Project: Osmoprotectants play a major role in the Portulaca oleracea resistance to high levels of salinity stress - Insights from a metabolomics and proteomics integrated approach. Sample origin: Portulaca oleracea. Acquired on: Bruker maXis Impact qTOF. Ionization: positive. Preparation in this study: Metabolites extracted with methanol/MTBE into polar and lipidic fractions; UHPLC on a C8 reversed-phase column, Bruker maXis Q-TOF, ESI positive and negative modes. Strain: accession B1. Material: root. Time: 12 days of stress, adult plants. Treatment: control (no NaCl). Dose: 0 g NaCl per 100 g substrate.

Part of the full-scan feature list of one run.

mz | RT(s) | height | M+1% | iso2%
348.144 | 56 | 1.2e4 | 25 | -
420.144 | 56 | 1.9e3 | 40 | -
316.118 | 56 | 5.4e3 | - | -
330.133 | 56 | 3.5e3 | - | -
498.175 | 56 | 1.9e3 | - | -
491.838 | 56 | 1.8e3 | - | -
545.199 | 56 | 1.5e3 | - | -
548.186 | 56 | 1.5e3 | - | -
365.106 | 57 | 8.3e4 | 17 | 5
431.131 | 57 | 9.4e3 | 21 | -
433.146 | 57 | 5.1e3 | 25 | -
463.157 | 57 | 2.6e3 | - | -
302.140 | 57 | 1.8e3 | - | -
332.148 | 57 | 1.7e3 | - | -
430.912 | 57 | 1.5e3 | 66 | -
381.079 | 57 | 1.5e4 | 17 | 13
339.103 | 57 | 8.4e3 | 21 | -
447.105 | 57 | 2.9e3 | - | -
300.122 | 57 | 2.8e3 | - | -
663.213 | 57 | 2.3e3 | 45 | -
338.088 | 57 | 1.9e3 | - | -
561.174 | 57 | 1.8e3 | - | -
449.119 | 57 | 1.8e3 | - | -
625.253 | 58 | 3.8e3 | 45 | 19
355.080 | 58 | 3.4e3 | - | -
492.201 | 58 | 3.0e3 | 48 | -
647.235 | 58 | 2.7e3 | 49 | -
334.150 | 58 | 2.2e3 | - | -
307.101 | 58 | 2.2e3 | - | -
360.150 | 58 | 2.1e3 | - | -
317.121 | 58 | 2.0e3 | - | -
532.192 | 58 | 1.6e3 | - | -
461.141 | 58 | 1.5e3 | - | -
542.191 | 58 | 4.0e3 | 29 | -
413.120 | 58 | 3.3e3 | 30 | -
514.163 | 58 | 2.0e3 | - | -
305.018 | 58 | 1.7e3 | - | -
337.088 | 58 | 1.5e3 | - | -
607.214 | 58 | 1.4e3 | - | -
286.107 | 59 | 2.8e4 | 23 | 4
323.103 | 59 | 5.3e3 | 34 | -
361.083 | 59 | 2.4e3 | 40 | -
363.095 | 59 | 1.6e3 | - | -
325.116 | 59 | 4.6e3 | - | -
314.139 | 59 | 2.4e3 | - | -
353.116 | 59 | 2.2e3 | - | -
326.160 | 59 | 2.1e3 | - | -
399.122 | 59 | 1.8e3 | - | -
347.100 | 59 | 1.7e3 | - | -
383.146 | 60 | 3.7e3 | 37 | -
357.135 | 60 | 2.2e3 | - | -
343.128 | 60 | 2.1e3 | - | -
413.155 | 60 | 1.6e3 | - | -
355.126 | 60 | 1.5e3 | - | -
336.121 | 60 | 1.8e3 | - | -
344.148 | 60 | 1.7e3 | - | -
322.915 | 61 | 1.4e3 | - | -
353.230 | 62 | 1.6e3 | - | -
357.147 | 68 | 1.5e3 | - | -
335.167 | 68 | 1.4e3 | - | -
293.211 | 69 | 2.7e3 | - | -
318.300 | 70 | 3.1e3 | - | -
325.144 | 71 | 2.0e3 | - | -
285.335 | 75 | 5.2e3 | - | -
695.392 | 76 | 1.7e3 | - | -
674.462 | 77 | 1.5e3 | - | -
520.339 | 78 | 1.7e3 | 49 | -
469.329 | 79 | 3.6e3 | - | -
401.198 | 79 | 2.9e3 | 42 | -
485.303 | 79 | 3.0e3 | 41 | -
722.509 | 81 | 1.4e3 | - | -
331.218 | 81 | 1.8e3 | - | -
546.399 | 84 | 1.6e3 | - | -
288.921 | 85 | 4.2e3 | - | -
1521.969 | 87 | 2.4e3 | - | -
377.266 | 88 | 1.5e3 | - | -
510.356 | 91 | 1.6e3 | - | -
482.406 | 91 | 1.6e3 | - | -
337.309 | 91 | 1.4e3 | - | -
377.327 | 93 | 1.3e3 | - | -
533.279 | 94 | 1.6e3 | 50 | -
353.267 | 97 | 3.0e3 | - | -
460.415 | 98 | 2.6e3 | - | -
304.261 | 98 | 2.6e3 | - | -
379.282 | 99 | 1.7e3 | - | -
294.939 | 99 | 4.0e3 | - | -
408.309 | 100 | 1.3e3 | - | -
424.283 | 101 | 1.7e3 | - | -
955.571 | 101 | 1.7e3 | 89 | -
934.641 | 102 | 2.8e3 | 58 | -
321.206 | 104 | 1.8e3 | - | -
629.402 | 107 | 1.5e3 | - | -
381.298 | 112 | 2.9e3 | - | -
602.550 | 112 | 1.7e3 | - | -
310.311 | 113 | 3.7e3 | 27 | -
332.292 | 113 | 1.5e3 | - | -
488.446 | 114 | 2.0e3 | - | -
344.229 | 116 | 1.3e3 | - | -
336.327 | 120 | 1.6e3 | - | -
413.267 | 122 | 2.1e4 | 32 | 7
429.241 | 122 | 1.7e4 | 25 | 11
391.285 | 123 | 1.7e4 | 28 | -
959.571 | 125 | 2.2e3 | 71 | 29
954.614 | 125 | 1.9e3 | - | -
850.544 | 126 | 1.6e3 | 47 | -
307.263 | 126 | 1.6e3 | - | -
657.434 | 127 | 1.5e3 | - | -
713.495 | 130 | 2.4e3 | 37 | -
712.490 | 132 | 5.5e3 | - | -
675.676 | 135 | 5.2e3 | 54 | 18
906.717 | 135 | 1.5e3 | 68 | -
338.343 | 136 | 1.9e5 | 22 | 3
360.324 | 136 | 4.4e4 | 23 | 4
376.298 | 136 | 1.8e4 | 27 | 11
321.315 | 136 | 1.0e4 | 24 | -
697.658 | 136 | 1.9e3 | 52 | -
303.304 | 136 | 2.9e3 | - | -
371.388 | 137 | 1.4e3 | - | -
517.481 | 137 | 1.4e3 | - | -
516.478 | 139 | 2.8e3 | - | -
961.584 | 140 | 2.6e3 | 57 | 25
530.493 | 140 | 2.5e3 | 53 | -
956.629 | 141 | 1.8e3 | 77 | -
836.536 | 141 | 1.5e3 | - | -
852.559 | 142 | 3.6e3 | 52 | 18
419.316 | 142 | 2.9e3 | 40 | -
441.298 | 142 | 2.3e3 | - | -
457.267 | 142 | 2.1e3 | - | -
857.513 | 142 | 1.6e3 | - | -
835.532 | 143 | 2.2e3 | - | -
309.279 | 143 | 2.9e3 | - | -
736.533 | 144 | 2.2e3 | 60 | -
331.261 | 144 | 1.4e3 | - | -
689.495 | 144 | 2.4e3 | 26 | -
693.446 | 145 | 1.5e3 | - | -
778.538 | 146 | 2.3e3 | 68 | -
505.853 | 146 | 1.7e3 | - | -
714.506 | 147 | 1.1e4 | 46 | 14
688.490 | 147 | 4.1e3 | - | -
599.502 | 147 | 1.3e3 | - | -
719.461 | 148 | 2.5e3 | 49 | -
741.444 | 148 | 1.7e3 | 55 | -
697.479 | 148 | 2.0e3 | 55 | -
797.517 | 150 | 6.0e3 | 51 | 14
813.490 | 151 | 3.8e3 | 54 | -
792.561 | 151 | 3.6e3 | 54 | 26
467.386 | 151 | 1.9e3 | - | -
415.358 | 153 | 2.6e3 | - | -
465.313 | 154 | 2.1e3 | 42 | -
932.629 | 154 | 2.0e3 | - | -
449.341 | 154 | 1.9e3 | - | -
427.357 | 155 | 6.4e3 | 38 | -
716.565 | 155 | 1.4e3 | 56 | -
437.360 | 155 | 1.8e3 | - | -
937.584 | 156 | 2.9e3 | 65 | 29
738.548 | 156 | 2.3e3 | - | -
739.548 | 156 | 1.8e3 | - | -
933.633 | 157 | 1.4e3 | - | -
963.600 | 158 | 3.8e3 | - | -
614.390 | 158 | 6.1e3 | - | -
958.645 | 159 | 2.8e3 | 66 | -
471.797 | 159 | 1.4e3 | - | -
964.604 | 160 | 2.2e3 | 62 | -
613.386 | 160 | 1.4e4 | - | -
615.389 | 160 | 2.8e3 | 33 | -
592.457 | 161 | 8.0e3 | 46 | 15
1171.834 | 161 | 2.7e3 | 67 | 37
597.412 | 162 | 2.6e4 | 42 | -
395.368 | 162 | 2.3e4 | 34 | 6
1159.835 | 162 | 2.8e3 | 91 | 41
738.507 | 162 | 1.7e3 | - | -
601.386 | 162 | 1.1e4 | 41 | 19
383.367 | 163 | 2.0e4 | 33 | 7
580.457 | 163 | 7.1e3 | 49 | -
285.278 | 163 | 2.0e3 | - | -
585.412 | 164 | 2.0e4 | 37 | 11
1147.834 | 164 | 1.4e3 | 77 | -
690.506 | 164 | 1.4e4 | 47 | -
673.480 | 164 | 3.2e3 | 53 | -
340.358 | 164 | 2.4e3 | - | -
473.828 | 164 | 1.5e3 | - | -
575.503 | 165 | 3.5e3 | - | -
717.443 | 165 | 2.3e3 | 49 | -
415.358 | 165 | 2.1e3 | - | -
781.556 | 166 | 6.7e3 | 27 | -
695.461 | 166 | 3.8e3 | 42 | -
595.397 | 166 | 1.9e3 | - | -
366.373 | 166 | 1.8e3 | - | -
427.357 | 167 | 5.2e3 | 39 | -
449.341 | 167 | 2.7e3 | - | -
429.372 | 167 | 2.5e3 | - | -
465.313 | 167 | 2.3e3 | 34 | -
692.511 | 167 | 1.9e3 | - | -
611.371 | 167 | 1.5e3 | - | -
780.553 | 167 | 1.3e4 | - | -
1194.817 | 167 | 3.9e3 | 73 | 45
611.427 | 167 | 2.3e3 | - | -
576.506 | 167 | 1.9e3 | - | -
583.397 | 167 | 1.6e3 | - | -
1215.748 | 167 | 1.6e3 | 87 | -
599.371 | 168 | 2.0e3 | - | -
311.295 | 168 | 2.3e3 | - | -
627.402 | 168 | 2.2e3 | 55 | -
444.383 | 168 | 1.6e3 | - | -
717.524 | 168 | 1.4e3 | - | -
578.443 | 169 | 1.4e3 | 52 | -
399.420 | 169 | 3.0e3 | - | -
716.522 | 171 | 2.1e3 | - | -
816.509 | 171 | 1.5e3 | - | -
799.532 | 172 | 5.5e3 | 54 | 20
794.576 | 172 | 3.3e3 | 61 | -
815.505 | 173 | 3.1e3 | - | -
449.375 | 173 | 3.1e3 | - | -
546.487 | 173 | 2.2e3 | - | -
618.406 | 173 | 1.4e3 | - | -
409.383 | 173 | 4.5e3 | 32 | -
990.708 | 173 | 1.3e3 | - | -
465.348 | 174 | 3.9e3 | 36 | -
450.378 | 174 | 1.7e3 | - | -
577.445 | 174 | 1.6e3 | - | -
616.405 | 175 | 9.1e3 | 43 | -
955.574 | 176 | 1.7e3 | 66 | -
397.383 | 176 | 4.0e4 | 36 | 6
599.428 | 176 | 3.9e4 | 40 | 10
594.472 | 176 | 1.3e4 | 47 | 14
939.600 | 176 | 1.2e4 | 57 | 26
1175.866 | 176 | 4.8e3 | 81 | 35
615.402 | 177 | 2.3e4 | - | -
934.645 | 177 | 9.0e3 | 58 | 25
413.341 | 177 | 3.6e3 | 36 | -
667.415 | 177 | 2.1e3 | 58 | -
425.341 | 179 | 9.1e3 | 39 | -
415.357 | 180 | 8.0e3 | 30 | -
453.313 | 180 | 1.4e3 | - | -
592.456 | 181 | 1.7e3 | 50 | -
451.355 | 181 | 1.3e3 | - | -
485.338 | 181 | 3.2e3 | 35 | -
613.386 | 181 | 1.9e3 | 37 | -
429.372 | 182 | 1.2e4 | 39 | 12
597.412 | 182 | 2.9e3 | 48 | -
469.365 | 182 | 7.5e3 | 28 | -
449.339 | 183 | 3.1e3 | - | -
407.348 | 183 | 2.3e3 | 40 | -
427.357 | 183 | 2.2e4 | 34 | -
714.505 | 184 | 2.7e3 | 58 | -
465.313 | 184 | 3.5e3 | - | -
450.343 | 185 | 1.5e3 | - | -
740.521 | 187 | 3.4e3 | 48 | -
756.553 | 187 | 2.0e4 | 54 | 17
778.535 | 189 | 1.7e3 | - | -
782.568 | 191 | 2.8e4 | 54 | -
744.552 | 192 | 2.1e3 | 62 | -
804.550 | 192 | 1.8e3 | 53 | -
430.912 | 192 | 1.5e3 | - | -
453.784 | 192 | 1.6e3 | - | -
775.532 | 193 | 1.4e3 | - | -
467.328 | 193 | 1.8e3 | 46 | -
489.806 | 193 | 1.7e3 | - | -
471.795 | 193 | 1.6e3 | - | -
1521.969 | 194 | 1.4e3 | - | -
451.355 | 195 | 2.0e3 | - | -
817.521 | 196 | 2.4e3 | 64 | -
801.547 | 196 | 5.1e3 | 57 | 23
796.591 | 197 | 2.8e3 | 61 | -
429.372 | 197 | 5.5e3 | 36 | -
461.364 | 197 | 1.5e3 | - | -
465.391 | 198 | 4.2e3 | 32 | -
443.409 | 198 | 3.6e3 | - | -
481.364 | 198 | 1.7e3 | - | -
297.878 | 198 | 1.7e3 | - | -
425.398 | 198 | 1.4e3 | - | -
718.533 | 206 | 2.4e3 | 42 | -
941.617 | 207 | 1.5e3 | - | -
550.629 | 208 | 1.8e3 | - | -
425.435 | 209 | 1.6e3 | - | -
716.521 | 209 | 9.9e3 | - | -
482.404 | 210 | 1.4e3 | - | -
717.524 | 211 | 4.7e3 | - | -
443.409 | 212 | 2.3e3 | 33 | -
738.503 | 212 | 2.1e3 | - | -
465.393 | 212 | 3.2e3 | 31 | -
481.365 | 212 | 1.9e3 | - | -
449.433 | 213 | 3.6e3 | 43 | -
427.451 | 213 | 9.9e3 | 36 | -
781.554 | 213 | 2.8e3 | - | -
848.538 | 214 | 1.6e3 | - | -
758.568 | 214 | 7.3e4 | 47 | 13
780.551 | 215 | 5.2e3 | - | -
916.524 | 215 | 1.7e3 | 61 | -
409.441 | 215 | 1.5e3 | - | -
772.591 | 217 | 1.7e3 | - | -
734.591 | 218 | 1.6e3 | - | -
962.675 | 220 | 1.9e3 | 75 | -
785.587 | 221 | 4.2e3 | - | -
967.631 | 221 | 3.2e3 | 72 | -
793.521 | 222 | 1.7e3 | 51 | -
777.548 | 223 | 3.6e3 | 54 | -
784.583 | 224 | 7.6e3 | - | -
786.590 | 224 | 1.4e3 | - | -
1521.971 | 231 | 2.4e3 | - | -
393.313 | 231 | 2.2e3 | - | -
431.388 | 236 | 2.7e3 | - | -
773.588 | 239 | 1.3e3 | - | -
470.332 | 239 | 1.4e3 | - | -
431.387 | 240 | 3.5e3 | 37 | -
468.336 | 240 | 1.9e3 | - | -
429.373 | 240 | 4.4e3 | - | -
430.379 | 240 | 3.5e3 | - | -
772.584 | 241 | 2.7e3 | - | -
441.430 | 243 | 1.8e3 | 37 | -
839.640 | 243 | 2.1e3 | - | -
734.569 | 243 | 1.8e3 | 48 | -
409.346 | 243 | 1.4e3 | - | -
838.637 | 245 | 4.0e3 | - | -
816.655 | 246 | 2.8e3 | 57 | -
637.479 | 246 | 2.2e3 | 58 | -
653.453 | 247 | 3.5e3 | 45 | -
632.524 | 247 | 2.4e3 | 56 | -
475.379 | 249 | 1.5e3 | - | -
782.567 | 250 | 1.5e3 | 54 | -
762.592 | 250 | 1.7e3 | - | -
489.395 | 251 | 7.4e3 | 42 | 13
511.376 | 251 | 4.4e3 | 44 | -
471.441 | 252 | 2.2e3 | 47 | 59
509.395 | 252 | 1.7e3 | - | -
760.584 | 252 | 9.6e3 | 51 | -
493.422 | 254 | 2.7e3 | - | -
537.485 | 254 | 2.6e3 | - | -
468.477 | 254 | 2.0e3 | - | -
553.459 | 254 | 1.4e3 | - | -
521.433 | 254 | 1.3e3 | - | -
451.451 | 256 | 1.8e3 | - | -
353.266 | 256 | 1.4e3 | - | -
465.467 | 258 | 2.2e3 | - | -
424.895 | 258 | 1.6e3 | - | -
505.459 | 260 | 1.4e3 | - | -
507.474 | 261 | 2.8e3 | 46 | -
491.421 | 263 | 1.6e3 | - | -
744.553 | 263 | 1.3e3 | 52 | -
453.466 | 264 | 4.1e3 | - | -
470.493 | 265 | 1.9e3 | 39 | -
523.448 | 265 | 1.5e3 | - | -
569.453 | 265 | 1.5e3 | - | -
454.470 | 266 | 1.8e3 | - | -
786.600 | 270 | 9.6e3 | 58 | 19
509.396 | 270 | 2.0e3 | - | -
493.427 | 270 | 3.5e3 | - | -
471.441 | 270 | 1.8e3 | - | -
329.005 | 271 | 1.5e3 | - | -
477.463 | 272 | 3.1e3 | 48 | -
455.482 | 272 | 9.1e3 | 37 | -
680.479 | 275 | 1.6e4 | 54 | 15
663.453 | 275 | 3.8e4 | 48 | 13
701.409 | 275 | 1.1e4 | 46 | 19
685.434 | 276 | 8.3e3 | 47 | 15
614.483 | 277 | 1.7e3 | - | -
608.524 | 278 | 2.4e3 | - | -
613.479 | 279 | 3.2e3 | - | -
629.453 | 280 | 4.5e3 | 44 | 26
609.527 | 280 | 1.6e3 | - | -
634.539 | 283 | 4.3e3 | 50 | -
615.497 | 284 | 1.4e3 | - | -
411.361 | 284 | 1.7e3 | - | -
639.495 | 285 | 4.9e3 | 47 | -
655.469 | 285 | 6.6e3 | 48 | -
409.346 | 291 | 2.6e3 | - | -
926.162 | 293 | 1.3e3 | - | -
920.555 | 298 | 5.3e3 | 50 | -
784.581 | 299 | 1.9e4 | 50 | -
800.555 | 299 | 4.2e3 | 51 | 22
762.601 | 300 | 4.0e5 | 40 | 10
852.569 | 300 | 5.0e3 | 55 | -
763.298 | 301 | 1.5e3 | - | -
765.609 | 302 | 8.0e3 | 24 | -
383.367 | 303 | 5.3e3 | - | -
395.367 | 303 | 3.1e3 | 39 | -
435.358 | 303 | 1.5e3 | - | -
421.345 | 304 | 3.1e3 | - | -
384.370 | 304 | 2.0e3 | - | -
844.686 | 305 | 9.1e3 | 56 | -
883.645 | 305 | 1.6e3 | - | -
451.355 | 305 | 1.5e3 | - | -
866.668 | 306 | 8.9e3 | 57 | 23
882.641 | 307 | 2.5e3 | - | -
433.343 | 308 | 6.3e3 | 36 | -
399.362 | 308 | 1.6e4 | 36 | 8
449.318 | 309 | 4.8e3 | 37 | 23
411.362 | 309 | 3.7e4 | 35 | 9
437.318 | 309 | 2.0e3 | - | -
469.461 | 310 | 2.0e3 | 36 | -
788.614 | 310 | 1.7e3 | - | -
739.536 | 310 | 1.4e3 | - | -
475.405 | 312 | 1.7e3 | - | -
526.394 | 314 | 2.9e3 | - | -
409.382 | 315 | 2.9e3 | - | -
410.386 | 315 | 1.3e3 | - | -
503.409 | 315 | 2.0e4 | 39 | 8
427.393 | 315 | 5.6e3 | 34 | -
541.365 | 315 | 3.5e3 | 38 | -
517.425 | 316 | 4.9e3 | - | -
